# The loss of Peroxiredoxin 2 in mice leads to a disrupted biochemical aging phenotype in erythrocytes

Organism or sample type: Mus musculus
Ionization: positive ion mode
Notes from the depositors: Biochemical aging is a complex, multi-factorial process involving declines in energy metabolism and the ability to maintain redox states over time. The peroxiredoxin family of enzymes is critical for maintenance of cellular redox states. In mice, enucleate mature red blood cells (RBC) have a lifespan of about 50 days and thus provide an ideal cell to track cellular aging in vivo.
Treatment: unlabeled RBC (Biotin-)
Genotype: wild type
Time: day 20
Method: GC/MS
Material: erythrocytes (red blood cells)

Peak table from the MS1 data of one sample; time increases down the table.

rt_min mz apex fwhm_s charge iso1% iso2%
14.53 340.3 1.1e5 6 - - -
14.54 324.7 7.3e4 3 - - -
14.54 132.3 9.5e4 3 - - -
14.54 203.4 6.1e4 2 - - -
14.55 192.0 1.1e5 2 - - -
14.55 119.2 6.6e4 2 - - -
14.55 266.2 9.3e4 3 - - -
14.55 163.0 6.2e4 4 - - -
14.56 253.1 6.5e4 1 1 25 -
14.57 355.4 9.6e4 1 - - -
14.57 190.4 9.3e4 1 - - -
14.59 135.0 1.4e5 2 - - -
14.59 117.0 1.0e5 4 - - -
14.59 250.1 6.4e4 2 - - -
14.59 76.2 7.5e4 1 - - -
14.59 96.8 6.6e4 7 - - -
14.60 97.3 6.0e4 3 - - -
14.61 356.0 1.0e5 2 - - -
14.62 264.8 9.7e4 2 - - -
14.62 326.1 8.3e4 4 - - -
14.62 148.5 8.0e4 3 - - -
14.62 132.6 1.5e5 2 - - -
14.63 430.2 6.5e4 4 - - -
14.64 81.0 7.5e4 3 - - -
14.64 117.0 8.4e4 2 - - -
14.65 119.1 2.9e5 1 1 15 12
14.65 134.2 1.3e5 1 - - -
14.65 103.0 9.9e4 2 - - -
14.65 204.2 7.5e4 1 - - -
14.65 219.1 7.1e4 2 - - -
14.65 268.2 8.6e4 2 - - -
14.65 431.2 7.0e4 1 - - -
14.66 283.1 1.6e5 9 - - -
14.66 192.1 1.1e5 3 - - -
14.66 145.1 6.6e4 4 - - -
14.66 176.0 6.3e4 3 - - -
14.66 386.4 6.3e4 1 - - -
14.67 204.1 7.2e4 1 - - -
14.68 146.4 1.5e5 2 - - -
14.69 325.9 6.6e4 2 - - -
14.70 177.6 1.0e5 1 - - -
14.70 266.2 6.1e4 3 - - -
14.71 372.5 2.6e5 2 - - -
14.71 344.2 1.7e5 2 - - -
14.71 140.1 1.6e5 2 - - -
14.71 100.3 1.2e5 2 - - -
14.71 463.6 1.1e5 1 - - -
14.71 357.1 9.8e4 2 - - -
14.71 60.1 9.6e4 2 - - -
14.71 461.4 7.3e4 2 - - -
14.71 302.4 3.0e5 2 - - -
14.71 343.2 2.9e5 2 - - -
14.71 86.1 2.6e5 2 - - -
14.71 192.4 2.5e5 2 - - -
14.71 357.8 2.5e5 1 - - -
14.71 180.2 1.9e5 2 - - -
14.71 114.2 1.8e5 2 - - -
14.71 356.2 1.5e5 3 - - -
14.71 222.2 1.5e5 2 - - -
14.71 87.2 1.1e5 2 - - -
14.71 448.6 9.4e4 1 - - -
14.71 239.5 8.3e4 2 - - -
14.71 264.4 8.2e4 1 - - -
14.71 336.1 7.5e4 2 - - -
14.71 312.1 7.3e4 2 - - -
14.71 462.5 6.7e4 1 - - -
14.71 463.0 6.4e4 2 - - -
14.71 62.1 6.0e4 2 - - -
14.71 154.2 2.5e5 2 - - -
14.71 235.3 2.1e5 2 - - -
14.71 225.0 1.1e5 2 - - -
14.71 269.4 1.0e5 1 - - -
14.71 289.4 9.6e4 2 - - -
14.71 295.2 9.6e4 2 - - -
14.71 288.4 9.1e4 2 - - -
14.71 236.3 7.6e4 2 - - -
14.71 309.9 6.9e4 2 - - -
14.72 232.3 2.7e5 2 - - -
14.72 258.4 2.6e5 1 - - -
14.72 314.4 2.5e5 2 - - -
14.72 272.5 2.1e5 1 - - -
14.72 210.1 1.6e5 2 - - -
14.72 429.2 1.6e5 6 - - -
14.72 230.0 1.5e5 2 - - -
14.72 243.2 1.5e5 1 - - -
14.72 363.5 1.5e5 1 - - -
14.72 345.4 1.4e5 1 - - -
14.72 264.9 1.4e5 2 - - -
14.72 430.3 1.3e5 1 - - -
14.72 365.4 1.3e5 2 - - -
14.72 297.2 1.2e5 2 - - -
14.72 315.3 1.2e5 1 - - -
14.72 303.4 1.2e5 2 - - -
14.72 223.2 1.1e5 2 - - -
14.72 270.6 1.0e5 2 - - -
14.72 401.2 1.0e5 1 - - -
14.72 244.0 9.5e4 2 - - -
14.72 225.3 9.4e4 2 - - -
14.72 346.5 8.7e4 1 - - -
14.72 298.3 8.5e4 2 - - -
14.72 416.2 8.1e4 2 - - -
14.72 318.3 7.9e4 1 - - -
14.72 290.3 7.7e4 2 - - -
14.72 279.2 7.6e4 3 - - -
14.72 362.9 7.3e4 2 - - -
14.72 88.1 7.2e4 1 - - -
14.72 415.4 6.7e4 1 - - -
14.72 338.2 6.6e4 2 - - -
14.72 440.8 6.5e4 1 - - -
14.72 454.2 6.2e4 1 - - -
14.72 286.2 6.2e4 2 - - -
14.72 183.2 3.0e5 1 - - -
14.72 84.1 3.0e5 2 - - -
14.72 184.3 2.9e5 2 - - -
14.72 89.1 2.9e5 1 - - -
14.72 54.2 2.9e5 2 - - -
14.72 351.5 2.7e5 1 - - -
14.72 53.1 2.6e5 2 - - -
14.72 168.2 2.5e5 2 - - -
14.72 457.2 2.5e5 1 - - -
14.72 299.3 2.5e5 1 - - -
14.72 170.3 2.4e5 1 - - -
14.72 311.4 2.3e5 1 - - -
14.72 313.3 2.3e5 2 - - -
14.72 300.3 2.1e5 2 - - -
14.72 456.4 1.8e5 2 - - -
14.72 242.4 1.7e5 2 - - -
14.72 253.2 1.7e5 1 - - -
14.72 287.4 1.6e5 1 - - -
14.72 226.3 1.6e5 1 - - -
14.72 239.1 1.5e5 2 - - -
14.72 322.9 1.4e5 2 - - -
14.72 65.1 1.3e5 2 - - -
14.72 312.5 1.3e5 2 - - -
14.72 323.5 1.3e5 2 - - -
14.72 442.4 1.3e5 1 - - -
14.72 102.2 1.1e5 1 - - -
14.72 342.7 1.1e5 2 - - -
14.72 140.4 9.9e4 3 - - -
14.72 364.3 9.5e4 2 - - -
14.72 316.4 9.5e4 2 - - -
14.72 237.3 9.4e4 2 - - -
14.72 271.2 9.3e4 1 - - -
14.72 224.1 8.2e4 2 - - -
14.72 252.1 8.1e4 2 - - -
14.72 251.2 7.9e4 3 - - -
14.72 324.1 7.8e4 2 - - -
14.72 252.8 7.3e4 3 - - -
14.72 317.4 7.3e4 2 - - -
14.72 99.9 6.7e4 1 - - -
14.72 240.4 6.1e4 2 - - -
14.72 270.2 5.9e4 2 - - -
14.73 367.7 2.8e5 3 - - -
14.73 310.9 1.1e5 2 - - -
14.73 348.9 8.9e4 2 - - -
14.73 431.1 6.8e4 3 - - -
14.73 337.4 6.0e4 2 - - -
14.74 279.7 8.1e4 1 - - -
14.75 121.3 9.0e4 2 - - -
14.75 202.8 8.5e4 1 - - -
14.75 70.2 6.2e4 2 - - -
14.76 201.4 7.0e4 1 - - -
14.77 280.2 1.0e5 7 - - -
14.77 279.4 6.4e4 2 - - -
14.78 149.1 1.2e5 2 - - -
14.78 102.3 6.7e4 2 - - -
14.78 353.4 8.2e4 2 - - -
14.79 415.1 8.3e4 2 - - -
14.79 130.6 8.3e4 4 - - -
14.79 105.1 6.9e4 5 - - -
14.79 219.5 6.6e4 1 - - -
14.80 72.1 1.4e5 2 - - -
14.80 194.2 6.5e4 5 - - -
14.80 146.1 8.7e4 2 - - -
14.80 118.5 6.4e4 3 - - -
14.81 268.2 1.2e5 1 - - -
14.81 340.2 8.7e4 2 - - -
14.81 81.2 7.2e4 3 - - -
14.81 178.9 6.7e4 3 - - -
14.81 162.6 6.0e4 5 - - -
14.82 210.2 8.6e4 2 - - -
14.82 328.6 6.8e4 2 - - -
14.82 342.0 2.0e5 2 - - -
14.82 266.0 7.2e4 3 - - -
14.82 51.3 6.1e4 1 - - -
14.82 253.3 8.0e4 2 - - -
14.82 96.8 6.6e4 2 - - -
14.83 430.2 8.6e4 3 - - -
14.85 431.1 7.8e4 1 - - -
14.85 340.4 1.2e5 2 - - -
14.85 72.1 8.5e4 2 - - -
14.85 129.4 7.0e4 2 - - -
14.85 280.7 2.5e5 3 - - -
14.86 192.7 1.0e5 2 - - -
14.86 299.3 6.0e4 2 - - -
14.86 117.1 8.1e4 1 - - -
14.87 223.1 6.7e4 1 - - -
14.87 96.4 1.3e5 2 - - -
14.87 328.1 7.9e4 1 - - -
14.88 146.3 1.2e5 3 - - -
